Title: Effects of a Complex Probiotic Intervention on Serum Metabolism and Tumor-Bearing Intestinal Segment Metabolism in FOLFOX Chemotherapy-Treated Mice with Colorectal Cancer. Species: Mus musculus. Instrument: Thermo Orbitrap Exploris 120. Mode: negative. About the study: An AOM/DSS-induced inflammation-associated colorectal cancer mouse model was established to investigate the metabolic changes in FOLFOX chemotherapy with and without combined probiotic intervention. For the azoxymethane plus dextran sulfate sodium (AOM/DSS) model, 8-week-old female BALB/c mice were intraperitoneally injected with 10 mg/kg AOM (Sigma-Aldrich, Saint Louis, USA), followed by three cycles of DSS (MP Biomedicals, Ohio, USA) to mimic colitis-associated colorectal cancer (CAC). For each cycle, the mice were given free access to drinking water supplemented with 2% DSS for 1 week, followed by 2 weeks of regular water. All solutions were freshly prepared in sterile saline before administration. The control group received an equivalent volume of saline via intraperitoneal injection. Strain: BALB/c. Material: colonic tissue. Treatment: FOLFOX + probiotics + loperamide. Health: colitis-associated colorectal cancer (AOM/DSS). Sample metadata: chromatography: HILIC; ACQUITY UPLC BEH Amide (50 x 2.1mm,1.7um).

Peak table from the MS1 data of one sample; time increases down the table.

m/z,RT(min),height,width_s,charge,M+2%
497.657,1.33,1.1e5,5,-,-
469.224,1.34,1.0e6,3,1,-
129.996,1.34,8.9e5,3,-,-
295.049,1.34,7.1e5,2,1,-
321.093,1.34,5.0e5,2,-,-
485.219,1.34,4.5e5,3,-,-
236.092,1.34,3.8e5,3,-,-
597.302,1.34,2.3e5,3,-,-
361.200,1.34,1.9e5,4,-,-
254.068,1.34,1.5e5,9,-,-
71.014,1.35,1.4e6,21,-,-
794.543,1.35,1.4e6,7,1,44
311.221,1.35,1.3e6,4,1,-
103.003,1.35,1.3e6,13,-,-
300.072,1.35,1.2e6,9,-,-
792.528,1.35,1.1e6,6,1,-
844.559,1.35,8.9e5,7,1,45
147.029,1.35,8.0e5,35,-,-
286.924,1.35,7.4e5,5,-,-
96.922,1.35,6.6e5,5,-,-
818.539,1.35,6.2e5,7,1,-
75.008,1.35,5.9e5,23,-,-
295.111,1.35,5.4e5,3,-,-
257.067,1.35,5.2e5,11,-,-
112.896,1.35,5.1e5,3,-,-
163.840,1.35,4.8e5,5,-,-
762.504,1.35,3.8e5,17,1,-
155.910,1.35,3.5e5,6,-,-
329.189,1.35,3.2e5,3,-,-
157.908,1.35,3.0e5,7,-,-
152.883,1.35,3.0e5,8,-,-
146.866,1.35,2.8e5,5,-,-
772.526,1.35,2.7e5,15,1,-
240.019,1.35,2.6e5,7,-,-
248.092,1.35,2.6e5,11,-,-
245.006,1.35,2.4e5,7,-,-
244.022,1.35,2.4e5,6,-,-
356.074,1.35,2.4e5,7,-,-
267.072,1.35,2.3e5,3,-,-
197.012,1.35,2.2e5,3,-,-
497.286,1.35,2.0e5,9,-,-
282.085,1.35,1.9e5,6,-,-
164.839,1.35,1.7e5,10,-,-
162.842,1.35,1.4e5,5,-,-
297.073,1.35,1.4e5,11,-,-
214.995,1.35,1.2e5,8,-,-
167.834,1.35,1.2e5,7,-,-
189.003,1.36,1.3e6,9,-,-
816.528,1.36,9.0e5,7,1,-
135.920,1.36,7.9e5,20,-,-
820.559,1.36,7.5e5,8,-,-
288.921,1.36,7.3e5,3,-,-
722.510,1.36,6.9e5,23,-,-
821.564,1.36,6.9e5,13,1,27
182.929,1.36,6.5e5,11,-,-
154.036,1.36,5.7e5,31,-,-
528.271,1.36,5.6e5,6,1,-
746.510,1.36,5.6e5,17,1,-
766.538,1.36,5.2e5,19,1,84
161.008,1.36,5.0e5,10,-,-
748.525,1.36,4.7e5,23,1,-
224.067,1.36,4.4e5,23,-,-
140.986,1.36,4.2e5,9,-,-
183.015,1.36,4.0e5,19,-,-
324.038,1.36,3.7e5,5,-,-
843.548,1.36,3.6e5,11,-,-
184.926,1.36,3.4e5,10,-,-
103.039,1.36,3.3e5,2,-,-
552.271,1.36,3.1e5,3,-,-
218.081,1.36,3.1e5,3,-,-
228.015,1.36,3.0e5,8,-,-
171.888,1.36,2.9e5,12,-,-
842.543,1.36,2.8e5,7,-,-
248.034,1.36,2.7e5,4,-,-
96.969,1.36,2.4e5,22,-,-
790.537,1.36,2.4e5,18,1,-
211.000,1.36,2.3e5,25,-,-
150.886,1.36,2.1e5,9,-,-
840.528,1.36,2.1e5,7,-,-
742.538,1.36,2.1e5,26,-,-
774.540,1.36,2.1e5,23,-,-
180.016,1.36,2.0e5,11,-,-
276.028,1.36,1.9e5,19,-,-
506.286,1.36,1.7e5,7,-,-
130.957,1.36,1.6e5,27,-,-
300.061,1.36,1.5e5,3,-,-
788.520,1.36,1.3e5,17,-,-
130.022,1.36,1.3e5,21,-,-
868.558,1.36,1.3e5,3,-,-
160.935,1.36,1.3e5,20,-,-
418.225,1.37,1.1e6,5,1,-
306.056,1.37,1.1e6,6,-,-
137.986,1.37,1.1e6,13,-,-
416.227,1.37,6.9e5,3,-,-
135.970,1.37,6.8e5,19,-,-
166.013,1.37,6.5e5,4,-,-
114.019,1.37,4.8e5,36,-,-
199.037,1.37,4.1e5,5,-,-
413.055,1.37,4.0e5,7,-,-
137.035,1.37,3.3e5,5,-,-
782.211,1.37,2.8e5,4,-,-
784.208,1.37,2.6e5,4,-,-
192.989,1.37,2.1e5,9,-,-
738.505,1.37,1.9e5,19,-,-
292.012,1.37,1.8e5,4,-,-
786.506,1.37,1.7e5,8,-,-
740.521,1.37,1.5e5,16,-,-
230.024,1.37,1.4e5,29,-,-
192.022,1.37,1.4e5,15,-,-
247.071,1.37,1.3e5,8,-,-
160.025,1.37,1.2e5,5,-,-
517.281,1.38,1.2e6,4,1,-
1029.572,1.38,7.7e5,3,1,-
137.024,1.38,6.6e5,5,-,-
515.266,1.38,4.2e5,4,-,-
115.003,1.38,3.7e5,40,-,-
646.175,1.38,2.8e5,3,-,-
1067.527,1.38,2.2e5,3,-,-
614.207,1.38,1.7e5,3,-,-
650.321,1.38,1.5e5,3,-,-
105.019,1.38,1.4e5,11,-,-
615.233,1.39,1.2e6,5,1,16
253.092,1.39,1.0e6,5,1,-
288.618,1.39,9.0e5,4,2,-
206.081,1.39,6.7e5,3,-,-
135.894,1.39,6.0e5,14,-,-
432.222,1.39,4.2e5,8,-,-
132.900,1.39,3.3e5,15,-,-
1051.555,1.39,3.3e5,3,-,-
592.224,1.39,2.8e5,4,-,-
578.244,1.39,2.6e5,3,-,-
871.579,1.39,2.4e5,14,1,-
118.969,1.39,2.0e5,21,-,-
815.328,1.39,1.9e5,3,-,-
247.543,1.39,1.9e5,3,-,-
648.172,1.39,1.9e5,3,-,-
768.235,1.39,1.7e5,3,-,-
673.191,1.39,1.6e5,3,-,-
764.519,1.39,1.6e5,18,-,-
138.970,1.39,1.5e5,15,-,-
111.031,1.39,1.3e5,27,-,-
471.240,1.40,1.3e6,7,1,-
190.035,1.40,1.1e6,31,-,-
295.608,1.40,7.4e5,5,2,-
328.096,1.40,5.3e5,4,-,-
189.112,1.40,2.9e5,3,-,-
137.891,1.40,2.5e5,13,-,-
231.076,1.40,2.4e5,21,-,-
268.030,1.40,2.1e5,39,-,-
156.066,1.40,2.1e5,36,-,-
596.286,1.40,1.9e5,3,-,-
287.054,1.40,1.9e5,3,-,-
197.092,1.40,1.7e5,23,-,-
323.100,1.40,1.6e5,7,-,-
848.581,1.40,1.4e5,12,1,-
161.913,1.40,1.3e5,14,-,-
195.032,1.40,1.2e5,10,-,-
251.077,1.42,9.4e5,5,-,-
112.985,1.42,8.8e5,55,-,-
255.018,1.42,7.3e5,21,1,-
116.972,1.42,5.7e5,23,-,-
570.225,1.42,3.7e5,5,-,-
586.199,1.42,2.7e5,4,-,-
85.004,1.42,1.3e5,19,-,-
438.193,1.43,3.2e5,5,-,-
121.943,1.44,6.7e5,21,-,-
294.008,1.44,2.4e5,3,-,-
356.217,1.44,1.8e5,5,-,-
309.206,1.44,1.6e5,9,-,-
251.015,1.44,1.6e5,21,-,-
545.297,1.44,1.5e5,8,-,-
177.905,1.44,1.5e5,11,-,-
482.302,1.44,1.3e5,7,-,-
266.989,1.44,1.3e5,3,-,-
137.917,1.45,3.0e5,14,-,-
579.388,1.45,1.9e5,5,-,-
392.194,1.45,1.8e5,3,-,-
525.330,1.45,1.6e5,6,-,-
335.070,1.45,1.6e5,8,-,-
498.310,1.45,1.6e5,7,-,-
267.080,1.45,1.5e5,5,-,-
419.213,1.45,1.4e5,3,-,-
220.064,1.46,1.1e6,4,1,-
510.251,1.46,4.4e5,6,1,-
165.019,1.46,3.9e5,9,-,-
210.043,1.46,2.7e5,3,-,-
176.980,1.46,2.0e5,22,-,-
132.946,1.46,1.7e5,24,-,-
283.059,1.46,1.2e5,3,-,-
287.610,1.47,1.4e6,5,2,-
259.042,1.47,1.1e6,4,-,-
357.996,1.47,8.8e5,5,-,-
129.055,1.47,6.8e5,23,-,-
339.057,1.47,6.0e5,5,-,-
373.970,1.47,5.8e5,4,-,-
97.004,1.47,5.6e5,7,-,-
114.030,1.47,5.5e5,5,-,-
220.031,1.47,5.2e5,5,-,-
195.010,1.47,5.0e5,4,-,-
188.034,1.47,3.9e5,16,-,-
